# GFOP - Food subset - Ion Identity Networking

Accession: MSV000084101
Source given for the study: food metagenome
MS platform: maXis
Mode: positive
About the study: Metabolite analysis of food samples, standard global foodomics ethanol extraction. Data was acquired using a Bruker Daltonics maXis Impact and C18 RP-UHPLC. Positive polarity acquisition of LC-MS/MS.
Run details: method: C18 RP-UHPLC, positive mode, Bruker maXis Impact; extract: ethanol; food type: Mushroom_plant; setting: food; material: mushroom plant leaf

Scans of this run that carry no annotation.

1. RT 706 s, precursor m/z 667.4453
Peak m/z  Abund (%)
87.0453  2
417.2491  3
438.2875  3
447.2948  4
452.2804  2
481.3063  3
496.3448  2
621.4156  4
651.4349  2
652.0886  2
667.4479  100

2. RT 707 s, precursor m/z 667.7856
Peak m/z  Abund (%)
298.2788  2
389.2510  3
409.2689  3
417.2437  2
438.2821  3
438.7764  2
510.3385  2
539.3511  2
545.3577  2
621.4158  3
651.7563  3
667.7882  100

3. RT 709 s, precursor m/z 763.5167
Peak m/z  Abund (%)
101.0711  100
102.0741  6
137.0596  3
195.0037  13
196.0045  3
277.1808  5
573.4960  4
574.4936  4
575.5058  10
576.5131  3
590.4468  3
595.4722  3
635.4163  4
761.4493  3

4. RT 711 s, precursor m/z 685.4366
Peak m/z  Abund (%)
553.3316  1
685.4357  100

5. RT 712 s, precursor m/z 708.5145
Peak m/z  Abund (%)
134.9820  15
439.2025  9
495.2646  51
496.2686  22
551.3312  97
552.3317  39
575.4961  19
597.4839  19
607.3915  100
608.3966  28
609.4014  9
663.4553  84
664.4575  39
708.5121  9

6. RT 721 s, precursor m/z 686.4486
Peak m/z  Abund (%)
365.2188  4
467.3108  5
533.3356  4
575.5029  4
591.3681  3
670.7861  4
671.1093  8
671.4493  4
686.4518  100

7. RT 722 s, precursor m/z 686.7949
Peak m/z  Abund (%)
380.2492  4
394.2585  3
575.5045  5
670.7789  5
671.1246  4
671.4473  3
686.7997  100

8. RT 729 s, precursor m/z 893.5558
Peak m/z  Abund (%)
539.2423  100
540.2457  40
541.2393  6
614.2489  4
615.2590  37
616.2645  12
617.2687  2
893.5566  43

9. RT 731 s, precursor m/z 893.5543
Peak m/z  Abund (%)
538.2349  3
539.2424  100
540.2455  42
541.2470  6
583.2331  4
614.2504  3
615.2569  37
616.2601  16
617.2631  3
893.5542  49

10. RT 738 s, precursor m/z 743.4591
Peak m/z  Abund (%)
148.9966  54
167.0082  5
170.9794  11
301.2114  16
323.1978  5
465.2355  15
467.2505  11
487.2228  11
599.5045  39
600.5024  13
621.4869  43
622.4909  13
741.4420  7
743.4600  100

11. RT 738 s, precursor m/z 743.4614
Peak m/z  Abund (%)
148.9968  62
167.0079  8
170.9792  10
301.2095  10
323.1981  11
465.2398  21
467.2551  14
573.4932  6
599.5043  36
600.5016  9
621.4843  44
622.4868  11
741.4472  8
743.4595  100

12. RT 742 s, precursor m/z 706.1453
Peak m/z  Abund (%)
134.9793  16
148.9980  12
280.2495  9
365.1356  13
575.5032  10
576.5168  16
597.4886  11
598.4963  7
690.7784  6
692.6573  9
703.6217  7
706.1436  100

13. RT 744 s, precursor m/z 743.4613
Peak m/z  Abund (%)
148.9974  41
170.9797  6
301.2119  7
323.1972  5
443.2479  4
465.2353  10
467.2529  7
487.2174  8
599.5035  17
600.5101  7
621.4830  28
622.4869  7
741.4459  5
743.4595  100

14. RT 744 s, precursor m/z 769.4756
Peak m/z  Abund (%)
170.9813  4
195.0042  20
323.1991  4
325.2119  8
465.2348  4
467.2524  6
487.2256  5
489.2320  9
490.2341  3
491.2541  5
595.4685  3
647.5027  4
767.4821  10
769.4753  100

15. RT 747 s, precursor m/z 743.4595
Peak m/z  Abund (%)
148.9979  33
170.9808  6
301.2113  8
443.2587  4
465.2347  11
467.2531  6
487.2221  5
599.5048  20
600.5078  6
621.4899  26
622.4885  8
639.4934  4
741.4426  5
743.4618  100

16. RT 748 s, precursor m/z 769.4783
Peak m/z  Abund (%)
148.9995  5
170.9793  4
195.0022  19
323.1913  4
325.2112  10
327.2291  5
467.2523  9
469.2686  3
489.2335  4
573.4858  3
599.5092  4
647.5090  5
767.4684  12
769.4742  100

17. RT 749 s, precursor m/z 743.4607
Peak m/z  Abund (%)
148.9978  27
170.9798  5
299.1983  4
301.2119  7
325.2080  5
465.2389  10
467.2532  5
487.2218  6
599.5020  18
600.5091  7
621.4856  22
622.4882  6
741.4440  5
743.4595  100

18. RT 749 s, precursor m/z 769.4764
Peak m/z  Abund (%)
148.9971  4
195.0027  22
196.0071  4
325.2145  9
327.2274  4
465.2364  4
467.2557  7
487.2237  5
489.2361  12
491.2471  4
647.4916  6
703.6394  4
767.4593  14
769.4752  100

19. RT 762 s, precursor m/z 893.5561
Peak m/z  Abund (%)
539.2426  100
540.2444  41
541.2482  6
583.2348  4
614.2579  3
615.2583  55
616.2587  23
617.2672  7
722.4881  3
723.4948  3
893.5557  90

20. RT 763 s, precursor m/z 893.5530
Peak m/z  Abund (%)
539.1508  2
539.2411  100
540.2451  40
541.2469  9
542.2506  3
583.2324  6
584.2292  2
614.2599  5
615.2559  45
616.2605  22
617.2612  4
893.5547  65

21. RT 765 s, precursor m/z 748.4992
Peak m/z  Abund (%)
148.9972  100
167.0073  12
465.2371  6
467.2508  11
599.5075  24
600.5045  12
619.4755  10
621.4854  68
622.4910  28
623.4924  16
744.4594  6
745.4727  57
746.4750  28
748.4979  44

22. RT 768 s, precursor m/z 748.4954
Peak m/z  Abund (%)
148.9975  100
167.0092  6
465.2397  7
467.2535  10
599.5042  33
600.5067  9
619.4745  8
621.4823  63
622.4872  21
623.4996  9
745.1654  8
745.4731  67
746.4798  22
748.4995  32

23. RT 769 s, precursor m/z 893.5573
Peak m/z  Abund (%)
148.9990  6
539.2397  100
540.2446  40
541.2471  8
583.2382  12
584.2280  5
615.2593  59
616.2632  15
617.2680  5
722.4833  6
893.5557  84

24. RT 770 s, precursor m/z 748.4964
Peak m/z  Abund (%)
148.9969  100
465.2361  8
467.2540  10
599.5031  24
600.5080  8
619.4697  8
621.4856  66
622.4879  25
623.4975  8
744.4556  9
744.8324  9
745.4722  70
746.4799  25
748.4946  34

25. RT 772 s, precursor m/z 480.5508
Peak m/z  Abund (%)
478.5303  5
480.5518  100

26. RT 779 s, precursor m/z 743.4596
Peak m/z  Abund (%)
148.9985  22
170.9783  6
301.2115  5
325.2109  5
463.2211  8
465.2357  7
467.2523  6
573.4829  6
599.5023  12
600.5146  4
619.4680  4
621.4875  20
741.4540  4
743.4603  100

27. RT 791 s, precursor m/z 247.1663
Peak m/z  Abund (%)
83.0615  5
107.0614  6
124.0875  100
125.0873  6
148.0855  34
149.0868  5
165.1121  11
